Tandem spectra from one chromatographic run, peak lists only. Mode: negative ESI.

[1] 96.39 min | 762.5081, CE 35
259.142|15
279.283|100
295.323|12
476.396|39
500.476|27
562.106|15
591.093|8
663.449|10
710.450|14
726.508|9

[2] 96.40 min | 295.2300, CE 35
127.032|5
138.957|4
141.019|100
155.149|62
249.218|79
251.273|15
260.065|4
265.257|9
277.264|37

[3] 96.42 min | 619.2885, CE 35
241.050|36
242.090|12
303.283|55
304.289|100
305.353|13
314.996|38
316.053|14
439.218|20
440.243|61
441.345|10

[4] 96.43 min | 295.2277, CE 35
127.127|6
141.026|100
155.065|62
249.286|98
265.296|7
277.294|35

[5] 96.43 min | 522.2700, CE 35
461.520|5
462.492|6
464.399|100

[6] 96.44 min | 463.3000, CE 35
196.045|8
401.296|5
403.346|100

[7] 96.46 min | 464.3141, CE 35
403.357|100
404.474|4

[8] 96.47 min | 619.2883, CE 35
241.097|23
303.356|100
315.180|38
439.297|44

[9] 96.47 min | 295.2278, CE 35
127.008|11
141.104|100
155.111|44
193.166|7
231.158|5
249.247|74
251.208|12
265.270|6
277.293|20

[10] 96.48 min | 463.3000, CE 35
196.029|9
401.402|8
403.309|100

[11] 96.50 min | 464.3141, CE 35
403.330|100
404.379|4

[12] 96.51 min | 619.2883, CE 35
241.025|23
259.274|14
303.315|100
315.158|47
333.131|4
439.358|46

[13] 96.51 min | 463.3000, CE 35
195.944|8
401.305|5
403.346|100

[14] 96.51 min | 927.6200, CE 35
313.090|34
316.318|33
439.418|93
462.211|100
523.204|75
592.018|71
831.539|61
855.458|43
859.376|38
866.787|34

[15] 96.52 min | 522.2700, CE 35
462.480|8
464.421|100
468.362|5
486.148|7

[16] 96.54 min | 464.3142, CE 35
403.337|100

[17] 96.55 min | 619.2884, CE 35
241.048|24
259.324|10
303.246|100
315.084|38
439.227|37

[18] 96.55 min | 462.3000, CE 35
139.994|7
195.985|100
401.265|94
445.263|8
447.359|6

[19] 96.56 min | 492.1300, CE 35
454.230|64
455.198|16
456.265|100
457.303|4

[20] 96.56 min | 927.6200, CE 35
358.105|34
462.181|25
466.813|31
521.539|43
598.619|100
629.392|98
746.411|72
751.434|80
877.683|32
909.794|28

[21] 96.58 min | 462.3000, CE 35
139.914|9
196.095|100
401.317|93
445.517|4
447.354|8

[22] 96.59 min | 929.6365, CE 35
464.418|100
466.700|33
563.456|71
585.183|62
603.572|23
678.522|39
749.383|36
832.375|53
849.472|41
893.155|58

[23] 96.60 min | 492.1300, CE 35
295.326|18
454.251|45
455.470|21
456.247|100

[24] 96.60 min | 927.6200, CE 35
462.333|56
464.403|67
466.333|19
522.337|55
553.449|19
713.540|28
842.060|37
861.461|17
908.379|18
909.459|100

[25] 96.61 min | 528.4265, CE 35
267.105|14
324.182|9
458.299|16
466.230|8
473.568|16
482.258|24
492.173|10
510.399|100
511.262|17
513.302|12

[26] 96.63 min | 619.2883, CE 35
222.945|5
241.020|31
303.288|100
304.288|23
315.167|49
439.266|53
440.370|11

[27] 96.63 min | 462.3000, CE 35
139.982|6
196.047|97
265.313|22
401.406|100
447.475|8

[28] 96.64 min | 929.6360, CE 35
403.375|15
464.493|100
680.064|44
687.703|15
827.620|19
841.315|28
849.547|17
864.828|28
885.221|12
893.650|35

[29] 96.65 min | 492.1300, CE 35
454.208|52
455.200|8
456.301|100

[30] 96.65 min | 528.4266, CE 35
256.029|19
302.197|21
356.211|16
396.182|24
470.249|21
485.444|29
493.391|28
510.392|100
511.299|21
513.370|47

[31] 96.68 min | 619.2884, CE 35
241.109|25
259.298|12
303.285|100
304.361|21
315.076|43
439.220|52
440.313|9

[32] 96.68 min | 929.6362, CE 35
335.387|13
379.145|45
403.427|33
464.479|59
543.580|31
619.040|13
689.197|100
842.087|30
911.409|52
912.666|24

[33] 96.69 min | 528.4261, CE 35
241.978|22
274.918|30
303.378|59
320.354|21
339.284|98
465.560|26
482.413|62
492.382|100
510.398|65
511.310|53

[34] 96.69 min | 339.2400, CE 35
183.009|11
196.897|5
245.189|5
271.317|20
321.208|100
323.302|10

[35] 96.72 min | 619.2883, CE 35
241.124|28
259.316|11
303.266|100
304.336|21
315.096|46
333.072|5
439.260|46
440.415|9

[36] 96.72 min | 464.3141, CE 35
403.355|100
404.346|38

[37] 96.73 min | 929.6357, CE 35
464.570|25
546.619|20
625.370|100
884.270|37
902.244|46

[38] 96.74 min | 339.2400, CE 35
183.099|8
271.327|16
295.291|6
321.328|100
322.216|4
323.330|18

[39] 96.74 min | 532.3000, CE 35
464.481|100
496.218|12
497.281|6

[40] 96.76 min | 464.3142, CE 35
403.363|100
404.354|56

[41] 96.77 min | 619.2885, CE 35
241.035|34
303.275|56
304.284|100
305.372|16
315.061|50
316.160|22
317.125|9
439.309|16
440.259|67
441.317|9

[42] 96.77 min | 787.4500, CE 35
454.114|18
455.522|38
456.248|100
457.247|30
464.426|5
748.626|10
749.511|9
750.533|18
751.546|12

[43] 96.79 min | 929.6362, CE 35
366.293|26
377.390|57
464.408|41
465.811|31
498.400|36
554.399|30
592.278|100
639.708|68
721.185|36
912.561|45

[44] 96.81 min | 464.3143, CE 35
403.334|100
404.336|34

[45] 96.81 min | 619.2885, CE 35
241.042|36
242.131|9
260.324|9
303.302|53
304.272|100
305.354|14
315.089|42
316.150|23
439.381|25
440.291|54

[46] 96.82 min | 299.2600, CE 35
169.131|5
171.208|4
263.119|16
281.279|100
283.310|7

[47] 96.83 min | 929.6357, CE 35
305.067|56
385.040|19
450.425|36
560.272|57
570.142|20
837.489|82
850.674|39
856.115|28
912.227|100

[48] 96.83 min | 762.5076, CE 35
259.272|19
279.309|100
458.541|11
464.428|10
465.339|14
476.404|68
500.426|17
619.334|12
703.099|25
716.034|25

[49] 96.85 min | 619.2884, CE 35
241.132|33
242.066|6
259.216|8
303.288|63
304.354|100
305.356|14
315.072|40
316.211|18
439.282|18
440.247|60

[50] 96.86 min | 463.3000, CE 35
195.969|14
401.324|12
403.328|100

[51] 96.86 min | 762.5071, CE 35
259.239|14
279.326|42
303.283|100
432.150|5
464.554|7
476.466|10
483.333|5
662.752|5
700.972|7

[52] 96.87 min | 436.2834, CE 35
139.936|9
196.027|100
197.163|4
348.301|5
375.333|15
391.191|6
393.284|5
417.371|18
418.405|11
419.389|6

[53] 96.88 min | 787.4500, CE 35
454.088|7
455.398|17
456.245|100
457.228|37
464.409|6
748.702|4
749.857|4
750.679|8
751.645|8

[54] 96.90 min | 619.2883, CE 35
241.084|25
259.212|12
303.301|100
315.120|37
439.294|43

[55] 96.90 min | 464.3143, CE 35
403.311|100
404.355|4

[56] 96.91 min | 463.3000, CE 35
195.988|32
265.288|6
401.362|25
403.350|100

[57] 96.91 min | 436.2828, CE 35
139.965|6
152.857|5
196.037|100
307.370|14
375.325|13
392.433|5
393.335|7
418.423|13

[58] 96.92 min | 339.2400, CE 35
183.010|9
271.307|25
321.313|100
323.300|10

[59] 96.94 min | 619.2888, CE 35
240.976|25
259.246|13
303.359|100
315.087|41
439.301|46

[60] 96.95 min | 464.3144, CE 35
403.343|100

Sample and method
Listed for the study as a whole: food metagenome, blank sample
Mass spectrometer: LTQ-FT (Thermo Fisher Scientific)
Sample: organism: food metagenome; food: Pork sausage Vienna
Data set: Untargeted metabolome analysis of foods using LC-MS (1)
